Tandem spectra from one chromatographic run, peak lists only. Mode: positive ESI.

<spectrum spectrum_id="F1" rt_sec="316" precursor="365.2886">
<mz>173.1529 365.2843 115.1106 293.1608 117.0901 165.0491 175.1394 231.1956 191.1596 240.1658 276.1639 159.1015 348.1373 275.1529</mz>
<intensity>100 60 48 44 42 34 26 24 23 23 23 22 21 20</intensity>
</spectrum>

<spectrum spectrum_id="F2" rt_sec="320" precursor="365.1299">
<mz>275.1536 293.1617 365.1313 257.1399 258.1441 276.1577 347.1158 173.1562 277.1883 311.1376 354.0624 278.1826 97.1048 182.9641</mz>
<intensity>100 73 66 39 26 24 23 19 19 19 19 18 18 16</intensity>
</spectrum>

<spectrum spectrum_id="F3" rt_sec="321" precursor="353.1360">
<mz>353.1367 245.1630 113.0592 101.0552 175.1275 211.1358 291.1513 351.2124 245.1412 350.2280 350.3063</mz>
<intensity>100 13 9 9 8 8 7 7 6 4 4</intensity>
</spectrum>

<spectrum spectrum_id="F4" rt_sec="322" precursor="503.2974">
<mz>503.2942 181.1315 249.1108 480.0649 370.8878 276.0608 462.2475 265.1815 349.1071 239.1418 458.2997 417.2436 501.2152 348.1180</mz>
<intensity>100 17 17 15 15 13 13 11 11 10 10 9 8 7</intensity>
</spectrum>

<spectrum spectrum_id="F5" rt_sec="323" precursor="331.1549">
<mz>148.9878 149.0601 331.1530 268.2646 167.0019 261.2114 329.3145 166.9761 211.1768 268.2271 295.2267 120.0679 291.1383 105.0357</mz>
<intensity>100 55 44 31 12 11 11 10 9 9 9 9 9 8</intensity>
</spectrum>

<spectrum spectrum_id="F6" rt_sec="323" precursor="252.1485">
<mz>252.1483 203.1131 174.0884 213.0766 137.1269 191.0577 231.1265 243.1440 246.9754 233.1291 248.0876 195.1117 173.0442 204.1176</mz>
<intensity>100 32 27 18 17 16 16 15 15 14 14 13 13 11</intensity>
</spectrum>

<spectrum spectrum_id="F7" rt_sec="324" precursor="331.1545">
<mz>149.0602 148.9875 331.1541 105.0346 150.0645 329.3130 166.9985 268.2586 269.2665 149.9870 297.2627 213.0300 194.0865 301.0792</mz>
<intensity>100 62 29 13 13 11 11 10 10 8 8 6 6 6</intensity>
</spectrum>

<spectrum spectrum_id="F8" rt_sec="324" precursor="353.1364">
<mz>353.1381 268.8233 152.9550 183.1395 293.2079 228.2050 269.1891 351.2132 333.1819 349.2267 227.2043</mz>
<intensity>100 14 13 13 12 9 8 8 6 6 3</intensity>
</spectrum>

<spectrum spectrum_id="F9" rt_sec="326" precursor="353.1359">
<mz>353.1352 267.1604 294.2793 231.0536 152.9623 227.1982 183.1752 351.1121 205.1286</mz>
<intensity>100 12 12 10 10 10 9 8 4</intensity>
</spectrum>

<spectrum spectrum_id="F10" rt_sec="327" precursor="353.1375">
<mz>353.1367 183.1724 95.0728 337.1208 223.1224 294.2830 339.9260 327.1533 291.1620 293.2112 152.9649 201.0873 272.9103 163.8870</mz>
<intensity>100 28 18 13 12 12 11 10 9 9 8 7 7 3</intensity>
</spectrum>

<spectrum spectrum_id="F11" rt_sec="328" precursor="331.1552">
<mz>148.9890 329.3144 331.1542 150.9821 149.0591 223.0687 268.2325 295.1957 149.9942 266.2433 241.8568 268.2602 269.2743 283.1506</mz>
<intensity>100 67 52 25 24 24 21 20 19 19 18 18 17 16</intensity>
</spectrum>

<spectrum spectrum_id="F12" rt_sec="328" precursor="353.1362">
<mz>353.1371 227.1982 257.0948 161.1426 217.9293 152.9500 331.1202 201.0420 337.2106 293.1907 351.2130</mz>
<intensity>100 17 15 14 14 12 11 10 9 9 7</intensity>
</spectrum>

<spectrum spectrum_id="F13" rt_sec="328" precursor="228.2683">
<mz>228.2675 135.1147 191.9395</mz>
<intensity>100 25 15</intensity>
</spectrum>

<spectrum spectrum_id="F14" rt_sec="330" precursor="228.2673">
<mz>228.2682 134.9642 204.9518 141.0087 210.0205 85.0543 219.0183</mz>
<intensity>100 26 22 21 21 16 9</intensity>
</spectrum>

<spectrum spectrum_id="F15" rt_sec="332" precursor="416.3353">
<mz>416.3352 85.0316 237.1477 383.1419 348.8622 389.4789 357.2514 377.8860 289.0285 375.8756 336.1876 392.1482 406.0082 229.1567</mz>
<intensity>100 37 28 26 25 25 23 23 20 20 20 20 20 19</intensity>
</spectrum>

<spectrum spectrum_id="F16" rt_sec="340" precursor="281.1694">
<mz>281.1693 203.1109 249.1047 174.0904 191.0578 135.0825 173.0522 230.9299 232.1329 232.0631 115.0057 183.0992 189.0455 260.1442</mz>
<intensity>100 44 19 14 11 8 8 8 8 8 7 7 7 7</intensity>
</spectrum>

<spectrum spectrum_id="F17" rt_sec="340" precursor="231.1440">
<mz>231.1446 154.0679 157.0885 101.0234 145.0625 174.0921 184.9741 191.0634 191.1212 190.9890</mz>
<intensity>100 27 27 24 22 21 19 19 8 7</intensity>
</spectrum>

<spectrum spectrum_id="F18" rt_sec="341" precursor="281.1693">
<mz>281.1693 203.1139 174.0922 231.0905 260.1435 166.0764 267.1244 171.9271 231.1201 263.0455 151.0251 145.1246 205.0772 247.0837</mz>
<intensity>100 30 15 12 10 7 7 7 7 7 6 6 6 6</intensity>
</spectrum>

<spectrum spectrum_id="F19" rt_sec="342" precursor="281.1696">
<mz>281.1696 174.0878 203.1109 231.1258 231.0903 252.1560 263.9082 173.0426 207.0494 145.0692 221.1213 260.1397 119.0006 217.0712</mz>
<intensity>100 31 27 18 13 12 12 10 10 10 10 9 9 9</intensity>
</spectrum>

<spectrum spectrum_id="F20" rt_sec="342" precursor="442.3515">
<mz>442.3511 423.3323 173.1523 118.0921 427.1742 117.0870 440.3949 85.0308 423.1154 115.1119 425.1433 232.1745 123.1154 263.2260</mz>
<intensity>100 17 10 9 9 8 8 8 8 8 8 7 6 6</intensity>
</spectrum>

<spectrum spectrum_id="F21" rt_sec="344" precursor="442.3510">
<mz>442.3557 347.1597 405.8707 173.1494 417.4506 422.5113 370.7915 245.2282 117.0901 406.2198 368.7657 271.1688 293.1764 346.8666</mz>
<intensity>100 26 23 21 21 20 19 17 17 16 15 14 14 14</intensity>
</spectrum>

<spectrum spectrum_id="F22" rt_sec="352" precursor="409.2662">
<mz>409.2664 314.0785 201.9301 287.1901 270.9863 312.9924 352.2661 373.9635 407.2497 253.0370 407.7603 191.1819 407.2773 321.8803</mz>
<intensity>100 27 25 25 24 24 24 24 24 22 22 21 20 19</intensity>
</spectrum>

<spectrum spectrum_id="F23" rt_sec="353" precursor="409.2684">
<mz>409.2704 406.7599 389.1849 285.0342 175.1123 305.0006 117.0906 305.1819 281.1642 365.8590 393.2815 273.0885 401.0683 201.1244</mz>
<intensity>100 31 28 23 22 22 20 20 20 20 20 19 19 18</intensity>
</spectrum>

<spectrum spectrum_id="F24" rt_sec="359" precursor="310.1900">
<mz>310.1910 203.1103 289.1322 249.1007 307.1404 231.0910 145.0696 174.0903 305.1253 205.1088 138.0683 209.0867 289.2859 117.0947</mz>
<intensity>100 29 16 16 12 12 10 10 8 7 7 7 7 7</intensity>
</spectrum>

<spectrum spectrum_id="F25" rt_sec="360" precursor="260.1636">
<mz>260.1617 174.0908 203.1091 154.0777 135.0754 229.0813 249.0954 222.1388 133.0188 212.9224 165.0849 191.0610 242.0768 151.0253</mz>
<intensity>100 37 27 17 13 13 12 11 11 11 10 10 10 9</intensity>
</spectrum>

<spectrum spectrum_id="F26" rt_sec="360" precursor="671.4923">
<mz>189.1476 131.1043 117.0883 442.9049 483.3524 176.1359 609.9201 442.8588 233.1806 603.3983 248.2067 622.2925 175.1436 603.4462</mz>
<intensity>100 79 49 35 35 33 31 29 28 28 26 24 23 22</intensity>
</spectrum>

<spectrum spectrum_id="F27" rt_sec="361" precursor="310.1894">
<mz>310.1896 191.0632 174.0922 232.1328 203.1106 173.0494 308.1488 252.1441 300.1332 183.0964 287.9278 308.1943 123.1158 231.0720</mz>
<intensity>100 22 21 20 19 19 17 17 16 15 15 15 15 15</intensity>
</spectrum>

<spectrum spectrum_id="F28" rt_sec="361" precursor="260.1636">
<mz>260.1630 174.0898 203.1172 191.0605 250.1464 109.0886 247.1224 249.0984 224.0843 231.0902 242.9080 191.0274 223.1314 227.0813</mz>
<intensity>100 30 17 14 14 13 13 12 12 11 11 10 10 10</intensity>
</spectrum>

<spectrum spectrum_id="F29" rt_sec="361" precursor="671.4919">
<mz>131.1069 189.1491 117.0909 671.4941 669.4169 247.1919 190.1614 509.0982 549.7813 471.8154 160.1331 117.1508 363.2842 584.7387</mz>
<intensity>100 61 30 27 25 20 17 16 16 16 15 14 14 13</intensity>
</spectrum>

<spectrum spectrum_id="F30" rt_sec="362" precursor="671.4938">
<mz>131.1071 189.1475 349.2496 669.4261 317.8307 437.8364 247.1927 305.2255 351.1727 465.4443 99.0814 132.1087 117.0906 637.3317</mz>
<intensity>100 85 39 36 33 28 27 27 26 25 24 23 23 23</intensity>
</spectrum>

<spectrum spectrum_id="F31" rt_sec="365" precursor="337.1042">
<mz>337.1072 312.9820 321.2413 335.2287 82.9447 117.0110 306.0172 335.0792</mz>
<intensity>100 25 25 25 23 18 15 7</intensity>
</spectrum>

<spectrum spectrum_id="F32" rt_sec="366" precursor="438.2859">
<mz>438.2914 175.1282 157.1186 436.3503 355.7406 81.0315 211.0614 350.4082 303.1914 435.7847 215.1430 320.1892 435.0575 389.2401</mz>
<intensity>100 30 26 25 24 20 20 19 18 17 16 15 15 14</intensity>
</spectrum>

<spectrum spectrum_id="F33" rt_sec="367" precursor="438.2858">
<mz>438.2891 435.7874 225.1324 371.2460 421.1187 204.1009 413.0982 408.2594 436.2838 265.0367 322.8674 435.7391 436.7540 406.7599</mz>
<intensity>100 23 15 15 14 14 13 12 12 11 11 11 10 10</intensity>
</spectrum>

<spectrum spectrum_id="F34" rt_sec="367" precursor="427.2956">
<mz>322.3076 233.1812 427.2999 81.0338 117.0906 390.8212 393.1377 135.1244 175.1250 231.9846 93.0700 425.3663 330.8675 118.0992</mz>
<intensity>100 87 70 56 51 51 51 49 49 49 48 48 46 44</intensity>
</spectrum>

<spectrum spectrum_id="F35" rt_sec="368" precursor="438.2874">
<mz>438.2856 117.0947 414.1746 81.0313 186.1241 225.1587 366.1462 370.8960 435.7533 313.1645 323.1923 288.1218 290.2486 357.2400</mz>
<intensity>100 13 11 11 11 11 11 10 10 9 8 8 8 8</intensity>
</spectrum>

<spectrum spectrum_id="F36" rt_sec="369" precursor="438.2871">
<mz>438.2882 419.0890 415.9882 81.0260 346.1743 365.1563 261.1726 421.1789 436.2144 420.1876 149.1272 369.8535 291.2163 313.3161</mz>
<intensity>100 20 19 18 18 18 16 15 15 15 14 14 14 14</intensity>
</spectrum>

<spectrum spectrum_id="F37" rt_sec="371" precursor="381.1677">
<mz>381.1728 378.9828 327.9215 267.1609 321.3267 324.2247 223.8878 273.1773 263.0883 363.2505 253.1605 299.2475 332.8880 322.2805</mz>
<intensity>100 30 26 25 25 24 22 22 19 19 17 17 17 15</intensity>
</spectrum>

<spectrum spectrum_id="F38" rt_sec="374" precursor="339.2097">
<mz>339.2132 203.1145 174.0919 289.1358 184.1056 191.0564 310.6851 244.8673 232.1325 144.0592 310.1942 267.1104 287.1324 179.1406</mz>
<intensity>100 16 13 12 10 8 8 8 7 7 7 7 7 6</intensity>
</spectrum>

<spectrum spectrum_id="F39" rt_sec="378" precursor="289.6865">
<mz>289.6868 174.0900 249.0973 203.1113 231.0904 232.1349 191.0541 267.1166 232.0905 179.0821 265.2179 173.0496 183.0750 263.0527</mz>
<intensity>100 56 47 41 35 21 20 20 19 19 18 17 17 17</intensity>
</spectrum>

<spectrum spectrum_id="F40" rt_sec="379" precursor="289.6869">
<mz>289.6867 203.1128 174.0922 287.1123 231.0955 232.1281 215.8970 249.1020 202.1139 191.0567 114.0676 173.0462 260.9155 174.0517</mz>
<intensity>100 97 54 46 36 36 33 32 30 28 26 24 24 24</intensity>
</spectrum>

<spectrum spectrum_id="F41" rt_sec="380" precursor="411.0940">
<mz>411.0977 266.8582 393.1596 290.9822 316.1889 321.1945 375.1465 394.1703 337.1965 298.1873 320.8698 349.1489 362.8860 267.1316</mz>
<intensity>100 37 36 31 31 29 25 25 24 23 23 23 22 21</intensity>
</spectrum>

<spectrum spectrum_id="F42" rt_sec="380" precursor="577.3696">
<mz>577.3710 575.2845 469.8367 359.8650 435.6636 344.1028 81.0727 351.0269 529.7442 361.2377 366.3388 407.0686 483.7427 575.3621</mz>
<intensity>100 24 23 22 20 19 18 17 17 16 16 16 16 15</intensity>
</spectrum>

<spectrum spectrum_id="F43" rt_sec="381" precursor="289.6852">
<mz>203.1122 231.0921 206.8754 174.0832 232.1481 249.0956 223.0869 210.0757 271.1107 228.1992 189.0317 175.1516 199.1802 191.0606</mz>
<intensity>100 62 60 51 48 44 41 38 38 37 35 32 32 30</intensity>
</spectrum>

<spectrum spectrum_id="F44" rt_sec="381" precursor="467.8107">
<mz>467.8115 382.3552 313.2036 465.2739 144.1071 445.2764 115.1078 117.0937 372.2322 175.1833 385.3243 391.1198 301.0103 231.1993</mz>
<intensity>100 18 17 17 16 16 14 14 14 14 14 14 13 12</intensity>
</spectrum>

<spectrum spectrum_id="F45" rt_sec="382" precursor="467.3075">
<mz>467.3094 465.3050 117.0950 456.3465 115.0759 253.1448 385.2842 464.7787 174.1544 298.9791 464.2851 339.7064 452.3521 203.1083</mz>
<intensity>100 11 7 7 7 6 6 6 6 6 6 6 6 6</intensity>
</spectrum>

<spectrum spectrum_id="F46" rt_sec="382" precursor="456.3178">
<mz>117.0902 81.0315 417.8473 291.2166 117.1165 213.1205 215.1221 244.1677 267.1513 444.0507 389.2498 175.1260 263.8804 356.2515</mz>
<intensity>100 74 52 45 43 43 38 38 35 35 33 32 31 30</intensity>
</spectrum>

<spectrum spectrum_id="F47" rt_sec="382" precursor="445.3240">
<mz>117.0912 175.1316 233.1790 443.2831 234.1721 363.3190 99.0794 118.0927 175.0912 135.1021 291.2120 395.1439 310.2189 367.2851</mz>
<intensity>100 56 38 28 26 26 25 24 24 23 23 23 22 22</intensity>
</spectrum>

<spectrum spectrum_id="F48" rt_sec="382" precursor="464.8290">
<mz>385.2923 117.0907 331.2116 97.0678 405.2168 186.1190 413.7905 429.0387 135.0873 273.1906 107.0826 195.0981 249.1104 437.1576</mz>
<intensity>100 92 85 75 72 70 70 70 64 62 60 60 60 59</intensity>
</spectrum>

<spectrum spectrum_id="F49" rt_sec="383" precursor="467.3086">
<mz>467.3097 291.2115 464.8025 385.2846 203.1092 101.0976 215.1255 115.1144 313.2034 389.2598 438.1618 155.0635 170.9760 319.1922</mz>
<intensity>100 16 15 13 12 11 11 11 11 11 11 10 10 10</intensity>
</spectrum>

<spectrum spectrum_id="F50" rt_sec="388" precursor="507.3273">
<mz>507.3316 125.1304 203.0578 361.2150 407.2415 261.8718 410.0514 443.2846 452.4957 483.1473 368.1861 263.8737 488.1196 307.1955</mz>
<intensity>100 31 30 30 30 26 26 26 26 26 25 24 24 23</intensity>
</spectrum>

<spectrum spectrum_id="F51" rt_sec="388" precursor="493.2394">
<mz>493.2400 446.2731 221.2081 321.3801 263.8769 398.1817 491.3235 276.1509 423.2132 482.2635 387.2149 464.2332 327.2042 456.3164</mz>
<intensity>100 34 29 28 27 25 25 24 24 24 23 23 22 22</intensity>
</spectrum>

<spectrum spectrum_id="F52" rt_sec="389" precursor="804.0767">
<mz>173.1535 115.1113 117.0911 231.1938 174.1564 175.1322 101.0971 233.1714 214.1563 234.1750 307.2463 255.1552 289.2373 371.2449</mz>
<intensity>100 79 71 41 37 34 24 16 14 13 13 12 12 12</intensity>
</spectrum>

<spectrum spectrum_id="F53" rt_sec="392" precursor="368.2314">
<mz>368.2343 232.1307 347.1735 203.1120 231.0890 174.0883 289.1384 339.2288 205.0718 271.1287 290.1808 173.0468 165.0875 283.1507</mz>
<intensity>100 14 14 10 9 9 7 7 6 6 6 5 5 5</intensity>
</spectrum>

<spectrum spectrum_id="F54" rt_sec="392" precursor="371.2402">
<mz>371.2383 368.7348 369.2354 205.1091 369.2985 107.0659 227.1503 268.2718 204.1175 297.1940 313.0730 97.0657 269.2773 352.7899</mz>
<intensity>100 36 30 19 18 16 16 15 14 14 14 13 12 12</intensity>
</spectrum>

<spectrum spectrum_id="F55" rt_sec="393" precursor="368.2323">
<mz>368.2285 203.1093 232.1282 174.0900 213.0733 289.1315 204.1115 261.1562 291.1276 173.0354 309.1396 187.0678 326.3394 232.0930</mz>
<intensity>100 36 21 21 19 18 17 14 13 12 12 11 11 10</intensity>
</spectrum>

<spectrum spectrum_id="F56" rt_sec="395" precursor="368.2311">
<mz>368.2366 191.0576 203.1087 353.2875 231.0871 232.1327 347.2125 289.1707 329.1447 107.0721 362.1765 289.1278 191.0384 261.1630</mz>
<intensity>100 42 25 24 22 22 21 21 20 18 17 16 15 15</intensity>
</spectrum>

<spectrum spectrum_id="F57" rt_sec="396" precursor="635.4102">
<mz>635.4120 157.1236 398.7068 486.0016 322.1163 429.7939 566.1285 520.2083 458.3440 290.2119 506.8908 329.1851 407.1494 567.1240</mz>
<intensity>100 6 5 5 4 4 4 4 4 4 4 3 3 3</intensity>
</spectrum>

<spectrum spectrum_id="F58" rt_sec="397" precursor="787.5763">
<mz>131.1067 189.1483 132.1102 786.0582 117.0895 247.1863 719.5045 175.1288 305.1537 306.2374 315.8670 641.2494 317.0042 722.5093</mz>
<intensity>100 65 57 27 24 24 21 20 20 18 18 18 18 17</intensity>
</spectrum>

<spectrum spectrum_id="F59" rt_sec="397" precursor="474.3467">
<mz>474.3497 175.1313 233.1733 117.0901 175.1808 115.0727 204.1507 451.2896 369.8582 99.0794 101.0968 412.2647 465.3628 291.2203</mz>
<intensity>100 82 81 73 60 47 46 45 44 40 38 36 36 35</intensity>
</spectrum>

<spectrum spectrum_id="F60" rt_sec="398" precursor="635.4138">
<mz>635.4140 554.3621 479.2456 115.0736 458.2279 215.1454 318.2067 628.2234 422.2586 440.1514 633.4002 255.1730 566.8241 399.2350</mz>
<intensity>100 18 15 14 13 13 12 12 11 11 11 10 10 9</intensity>
</spectrum>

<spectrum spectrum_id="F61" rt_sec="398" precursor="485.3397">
<mz>233.1733 291.2212 186.1295 283.1373 447.2910 186.1105 234.1816 133.0348 173.1201 113.0615 465.3834 117.0906 175.0988 117.1508</mz>
<intensity>100 71 69 62 58 57 57 48 48 46 46 45 45 43</intensity>
</spectrum>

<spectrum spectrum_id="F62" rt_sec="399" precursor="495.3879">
<mz>327.1976 493.8175 175.1277 81.0510 117.0925 118.0945 493.2424 186.1240 487.3139 177.1110 203.1133 133.0880 134.0450 235.1828</mz>
<intensity>100 73 67 64 58 55 55 53 53 52 52 48 47 47</intensity>
</spectrum>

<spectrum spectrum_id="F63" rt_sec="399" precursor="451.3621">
<mz>177.1088 283.1721 85.1039 302.2689 301.1551 283.2176 221.1129 363.2383 393.0042 438.3982 117.0925 195.1365 285.1748 337.0168</mz>
<intensity>100 57 54 50 44 43 40 37 37 37 36 36 36 36</intensity>
</spectrum>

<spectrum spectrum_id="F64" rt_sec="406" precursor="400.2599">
<mz>400.2583 397.7459 99.0825 398.2529 359.2519 398.7579 232.1355 331.1702 100.0885 312.2094 383.1837 235.1594 349.1179 368.7275</mz>
<intensity>100 13 12 9 9 8 8 8 7 7 7 7 6 6</intensity>
</spectrum>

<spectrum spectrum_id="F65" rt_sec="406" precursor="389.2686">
<mz>117.0915 157.1215 99.0799 135.0982 291.2166 175.1318 215.1608 233.1769 373.2498 328.8440 115.0754 371.2375 81.0255 349.2580</mz>
<intensity>100 75 55 44 40 37 35 35 31 29 28 27 26 25</intensity>
</spectrum>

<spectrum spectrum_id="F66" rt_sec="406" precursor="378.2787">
<mz>117.0906 175.1339 99.0804 115.0740 81.0706 140.0429 135.0982 191.1287 195.1211 175.1747 157.1213 101.0931 87.0753 176.1326</mz>
<intensity>100 47 44 40 39 26 24 22 20 20 19 18 17 15</intensity>
</spectrum>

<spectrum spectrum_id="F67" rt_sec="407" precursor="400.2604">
<mz>400.2612 398.2553 397.7507 83.0805 224.1316 370.7229 205.1085 378.2300 397.2480 191.0574 370.2285 372.8464 101.0973 217.0333</mz>
<intensity>100 21 14 10 9 8 8 8 8 7 7 7 7 7</intensity>
</spectrum>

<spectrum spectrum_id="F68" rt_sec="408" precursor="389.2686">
<mz>233.1723 117.0915 157.1242 175.1297 99.0806 251.1822 81.0306 215.1217 273.2097 215.1647 115.0749 175.1038 176.1502 99.0335</mz>
<intensity>100 87 50 49 48 29 27 26 24 24 22 20 20 20</intensity>
</spectrum>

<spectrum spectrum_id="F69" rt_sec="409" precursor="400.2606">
<mz>400.2624 397.7541 158.1258 255.0967 330.3995 301.1932 377.9942 174.0489 379.2498 397.2439 204.1146 356.8712 389.2470 398.2509</mz>
<intensity>100 34 16 14 13 12 12 10 10 10 10 10 10 10</intensity>
</spectrum>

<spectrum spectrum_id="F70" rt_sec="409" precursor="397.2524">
<mz>397.2521 174.0883 203.1086 271.1169 231.0921 232.1287 355.1803 115.0787 329.1609 333.8619 347.1697 368.7290 309.6783 303.8082</mz>
<intensity>100 36 36 34 34 30 28 25 23 22 22 21 19 18</intensity>
</spectrum>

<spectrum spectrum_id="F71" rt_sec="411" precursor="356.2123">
<mz>356.2123 173.2039 191.0158 290.1535 205.0139 188.0143 245.0541 190.0185 188.9981 191.1732 262.0616 204.0207 289.0961 290.8833</mz>
<intensity>100 40 39 32 32 30 30 29 28 28 28 26 26 26</intensity>
</spectrum>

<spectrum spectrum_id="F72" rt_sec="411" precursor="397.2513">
<mz>397.2524 232.1296 115.0073 203.1115 174.0988 351.3436 157.1194 182.0844 319.1913 231.0930 272.0982 249.1016 289.1977 339.2616</mz>
<intensity>100 22 22 21 21 20 17 17 17 17 17 16 15 15</intensity>
</spectrum>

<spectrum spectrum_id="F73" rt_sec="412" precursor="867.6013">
<mz>867.5992 677.4953 288.0646 347.1868 611.0228 721.5452 501.8006 563.3781 783.4769 357.0221 604.4050 846.6306 466.2692 473.3049</mz>
<intensity>100 6 5 4 4 4 3 3 3 3 3 3 3 3</intensity>
</spectrum>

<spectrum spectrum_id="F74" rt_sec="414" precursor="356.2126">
<mz>227.0358 304.1098 351.3954 249.0415 292.9005 97.0341 173.0071 303.1729 354.2682 245.2222 247.0593 300.8817 216.8983 307.1075</mz>
<intensity>100 93 91 79 77 74 72 72 70 67 65 63 60 60</intensity>
</spectrum>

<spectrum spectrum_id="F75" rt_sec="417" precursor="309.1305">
<mz>309.1323 294.2286 161.0190 159.0188 228.0007 307.1501 288.8866 201.8281</mz>
<intensity>100 14 12 10 8 8 6 6</intensity>
</spectrum>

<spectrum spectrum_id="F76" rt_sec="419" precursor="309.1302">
<mz>309.1290 200.9460 218.8652 274.8811 307.2090 303.1768 272.8773 184.8385 219.8828</mz>
<intensity>100 14 13 10 9 9 9 8 6</intensity>
</spectrum>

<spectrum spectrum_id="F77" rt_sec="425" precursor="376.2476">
<mz>376.2477 203.1109 232.1325 289.1304 261.1552 347.1742 307.1431 145.0744 249.1045 231.0890 205.1069 209.0715 229.0741 347.7298</mz>
<intensity>100 19 14 8 8 6 6 5 5 5 4 4 3 3</intensity>
</spectrum>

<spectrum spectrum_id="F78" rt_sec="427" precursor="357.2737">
<mz>117.0909 175.1307 233.1731 115.1121 173.1529 118.0937 99.0810 135.0979 309.2271 176.1373 291.2146 115.0687 251.1818 234.1792</mz>
<intensity>100 78 45 29 29 21 16 15 15 13 13 11 11 9</intensity>
</spectrum>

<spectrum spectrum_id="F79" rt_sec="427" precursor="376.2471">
<mz>376.2480 203.1103 231.0879 347.1698 289.1323 174.0900 249.0989 307.1404 365.1807 173.0469 191.0631 189.0422 205.1056 202.1105</mz>
<intensity>100 12 8 8 6 5 5 5 5 5 4 4 4 3</intensity>
</spectrum>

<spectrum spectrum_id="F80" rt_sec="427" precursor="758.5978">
<mz>758.5991 173.1532 165.9044 231.1966 754.5014 175.1116 283.0362 411.2770 616.1960 117.0950 172.7872 376.2379 226.0377 437.9182</mz>
<intensity>100 27 23 21 20 19 18 18 18 17 17 16 15 15</intensity>
</spectrum>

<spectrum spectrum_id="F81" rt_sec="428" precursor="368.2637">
<mz>173.1524 175.1302 291.2148 117.0920 115.1112 313.1957 294.8019 81.0307 118.0914 234.1755 173.1801 250.1994 135.1076 233.1731</mz>
<intensity>100 58 54 39 29 25 24 22 22 19 18 18 18 18</intensity>
</spectrum>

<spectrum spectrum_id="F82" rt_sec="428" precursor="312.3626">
<mz>312.3628 272.1602</mz>
<intensity>100 11</intensity>
</spectrum>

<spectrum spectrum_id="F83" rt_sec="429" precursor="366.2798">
<mz>117.0904 173.1535 115.1114 233.1718 231.2012 137.1056 175.0879 331.2076 329.2308 215.1158 75.0474 291.2112 193.1329 269.1690</mz>
<intensity>100 84 60 48 30 25 25 25 22 22 20 20 20 20</intensity>
</spectrum>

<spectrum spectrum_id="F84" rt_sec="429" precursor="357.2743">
<mz>117.0920 115.1134 175.1313 233.1732 173.1514 291.2108 135.1077 118.0917 251.2907 121.0911 349.2567 99.0811 319.8817 251.1843</mz>
<intensity>100 54 51 32 19 17 14 14 14 13 12 11 11 11</intensity>
</spectrum>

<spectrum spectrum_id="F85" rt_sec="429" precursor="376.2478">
<mz>376.2481 232.1363 203.1109 289.1297 307.1417 231.0917 232.0926 249.1030 191.0584 347.1693 290.1465 194.1140 174.0883 187.0760</mz>
<intensity>100 15 12 12 10 9 8 8 6 6 6 6 5 5</intensity>
</spectrum>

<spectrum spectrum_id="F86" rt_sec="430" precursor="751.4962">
<mz>751.4938 683.2246 637.5511 352.8044 423.2736 597.2563 585.3833 444.7756 521.2518 365.7322 644.1553 115.1119 90.0589 721.1641</mz>
<intensity>100 8 8 8 8 8 7 6 6 6 6 5 5 5</intensity>
</spectrum>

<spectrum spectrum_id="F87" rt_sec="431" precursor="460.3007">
<mz>460.3044 458.3030 241.2285 430.7473 375.1924 458.3517 437.7732 449.3045 295.1890 458.1981 281.0468 97.1029 447.2954 285.2826</mz>
<intensity>100 78 28 23 22 22 21 18 17 17 16 15 15 15</intensity>
</spectrum>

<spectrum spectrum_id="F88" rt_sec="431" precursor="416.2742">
<mz>416.2739 414.3223 159.1191 177.1125 157.1269 414.2763 276.1638 89.0602 175.0935 184.8927 371.2282 251.1679 392.7438 99.0792</mz>
<intensity>100 29 13 13 12 12 12 11 10 10 10 9 9 9</intensity>
</spectrum>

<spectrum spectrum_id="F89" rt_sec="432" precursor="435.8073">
<mz>89.0621 177.1125 133.0888 99.0772 117.0923 349.1671 237.1078 424.2662 131.0759 434.2842 85.1040 427.3000 157.1257 99.1149</mz>
<intensity>100 80 67 60 56 47 45 45 41 41 40 40 38 37</intensity>
</spectrum>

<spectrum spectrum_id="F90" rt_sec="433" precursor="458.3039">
<mz>458.3021 177.1166 455.7960 158.1214 99.0815 455.2911 97.0576 232.1504 157.1217 117.0923 437.2903 438.7436 349.1813 380.2619</mz>
<intensity>100 6 5 5 4 4 4 3 3 3 3 3 3 3</intensity>
</spectrum>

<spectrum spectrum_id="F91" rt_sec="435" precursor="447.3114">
<mz>157.1218 117.0912 99.0812 175.1333 233.1758 81.0313 215.1657 115.0750 176.1364 429.2785 291.2099 158.1251 331.2450 349.2603</mz>
<intensity>100 97 65 63 40 31 30 27 25 22 20 18 15 15</intensity>
</spectrum>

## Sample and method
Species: Homo sapiens
Acquired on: maXis
Preparation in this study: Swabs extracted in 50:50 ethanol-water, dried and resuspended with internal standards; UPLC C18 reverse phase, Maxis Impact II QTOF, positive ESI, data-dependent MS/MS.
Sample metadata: material: skin swab, armpit; method: reverse phase C18, positive ESI, Maxis Impact II; time: Week 6; clinical group: healthy
Title: Lululemon clothes study
